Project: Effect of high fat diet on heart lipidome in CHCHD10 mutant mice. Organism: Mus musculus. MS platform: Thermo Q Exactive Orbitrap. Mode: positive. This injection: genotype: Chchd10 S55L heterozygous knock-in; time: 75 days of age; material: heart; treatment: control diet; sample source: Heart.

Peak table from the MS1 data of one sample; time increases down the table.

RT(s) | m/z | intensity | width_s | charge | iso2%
1018 | 796.5244 | 4.6e6 | 9 | 1 | -
1018 | 722.5105 | 2.7e6 | 11 | - | -
1018 | 774.5430 | 1.8e6 | 3 | - | -
1020 | 723.5150 | 2.0e6 | 15 | - | -
1022 | 551.5028 | 1.0e6 | 8 | - | -
1028 | 846.5976 | 4.0e6 | 14 | 1 | -
1028 | 826.5603 | 2.4e6 | 11 | - | -
1029 | 771.5138 | 3.4e6 | 11 | - | -
1029 | 700.2323 | 1.8e6 | 9 | 1 | -
1030 | 885.5471 | 2.0e6 | 8 | - | -
1031 | 822.5422 | 4.3e6 | 10 | 1 | -
1032 | 797.5254 | 1.5e6 | 6 | - | -
1032 | 772.5161 | 1.3e6 | 13 | - | -
1033 | 742.5763 | 1.1e6 | 7 | - | -
1033 | 649.5156 | 8.1e5 | 13 | - | -
1034 | 856.5833 | 1.8e6 | 5 | 1 | -
1034 | 727.5730 | 1.4e6 | 5 | - | -
1034 | 804.5487 | 1.3e6 | 9 | 1 | -
1034 | 372.3182 | 1.0e6 | 7 | - | -
1034 | 909.5435 | 9.0e5 | 5 | - | -
1036 | 531.4065 | 1.9e6 | 17 | - | -
1037 | 724.5281 | 3.9e6 | 9 | 1 | -
1037 | 833.5868 | 3.5e6 | 18 | - | -
1037 | 815.5716 | 2.2e6 | 7 | - | -
1037 | 778.4746 | 1.5e6 | 7 | - | -
1037 | 734.5618 | 1.2e6 | 13 | - | -
1037 | 778.5720 | 1.0e6 | 8 | - | -
1038 | 814.5691 | 2.4e6 | 7 | - | -
1038 | 710.5120 | 2.0e6 | 8 | - | -
1039 | 820.5469 | 1.4e6 | 11 | 1 | -
1040 | 841.6417 | 2.0e6 | 7 | - | -
1040 | 846.5407 | 1.7e6 | 10 | - | -
1040 | 698.5101 | 1.4e6 | 8 | - | -
1042 | 690.5414 | 2.6e6 | 11 | 1 | -
1042 | 804.4932 | 1.1e6 | 8 | - | -
1042 | 863.6220 | 1.0e6 | 8 | - | -
1042 | 388.3410 | 1.0e6 | 6 | - | -
1044 | 700.5706 | 1.8e6 | 11 | - | -
1045 | 778.5353 | 5.1e6 | 14 | 1 | -
1045 | 745.5582 | 1.3e6 | 6 | - | -
1045 | 749.6150 | 1.3e6 | 13 | - | -
1046 | 913.5794 | 4.2e6 | 10 | 1 | -
1046 | 795.5648 | 5.9e5 | 16 | - | -
1047 | 867.6556 | 1.8e6 | 13 | - | -
1047 | 784.4658 | 1.5e6 | 9 | - | -
1048 | 785.5109 | 4.3e6 | 13 | - | -
1048 | 776.5975 | 1.3e6 | 15 | - | -
1048 | 647.5581 | 9.8e5 | 6 | - | -
1048 | 736.5294 | 9.3e5 | 11 | - | -
1049 | 911.5601 | 5.8e6 | 13 | 1 | -
1051 | 927.5314 | 9.7e5 | 7 | - | -
1051 | 823.5432 | 7.3e5 | 10 | - | -
1053 | 918.6861 | 1.8e6 | 9 | 1 | -
1053 | 576.5704 | 1.2e6 | 10 | - | -
1053 | 771.5727 | 9.6e5 | 6 | - | -
1053 | 594.5818 | 7.7e5 | 5 | - | -
1054 | 1191.7715 | 2.0e6 | 6 | 1 | -
1054 | 757.6383 | 1.5e6 | 9 | - | -
1054 | 738.6221 | 1.4e6 | 6 | - | -
1054 | 577.5755 | 7.7e5 | 8 | - | -
1054 | 554.4776 | 7.0e5 | 8 | - | -
1055 | 818.5661 | 2.4e6 | 17 | 1 | -
1055 | 901.5795 | 2.0e6 | 10 | - | -
1055 | 770.5626 | 7.3e5 | 10 | - | -
1056 | 641.5498 | 4.3e6 | 10 | 1 | -
1056 | 754.4768 | 1.4e6 | 5 | - | -
1056 | 730.5389 | 8.8e5 | 5 | - | -
1056 | 762.5443 | 8.6e5 | 7 | - | -
1057 | 918.6060 | 5.2e6 | 10 | 1 | -
1057 | 780.5884 | 1.4e6 | 10 | 1 | -
1057 | 532.4105 | 6.6e5 | 13 | - | -
1059 | 817.6418 | 1.6e6 | 10 | - | -
1059 | 494.5660 | 3.7e5 | 10 | - | -
1060 | 748.5817 | 4.4e6 | 10 | 1 | -
1060 | 864.5722 | 1.5e6 | 17 | - | -
1060 | 773.5498 | 4.4e5 | 6 | - | -
1061 | 849.6473 | 3.6e6 | 10 | 1 | -
1061 | 385.2731 | 3.2e6 | 11 | 1 | -
1061 | 786.4821 | 2.8e6 | 10 | 1 | 16
1061 | 364.2605 | 1.7e6 | 10 | - | -
1061 | 749.4397 | 1.3e6 | 7 | - | -
1061 | 654.5531 | 1.1e6 | 9 | - | -
1061 | 848.6133 | 1.0e6 | 20 | - | -
1061 | 637.5177 | 1.0e6 | 9 | - | -
1062 | 508.2815 | 2.8e6 | 13 | - | -
1062 | 886.6295 | 2.6e6 | 15 | 1 | -
1062 | 749.4733 | 2.5e6 | 10 | - | -
1062 | 536.5034 | 2.4e6 | 10 | 1 | -
1063 | 818.6431 | 7.6e5 | 9 | - | -
1064 | 804.5518 | 3.6e6 | 11 | 1 | -
1064 | 526.2928 | 2.7e6 | 11 | 1 | -
1064 | 518.4929 | 2.6e6 | 9 | 1 | -
1064 | 747.6009 | 1.5e6 | 10 | - | -
1064 | 861.5453 | 9.5e5 | 9 | - | -
1064 | 780.4913 | 6.6e5 | 13 | - | -
1065 | 865.5759 | 8.9e5 | 14 | - | -
1065 | 807.6379 | 8.2e5 | 8 | - | -
1067 | 843.6569 | 1.5e6 | 9 | - | -
1067 | 532.4113 | 3.9e5 | 5 | - | -
1069 | 633.5226 | 2.9e6 | 13 | 1 | -
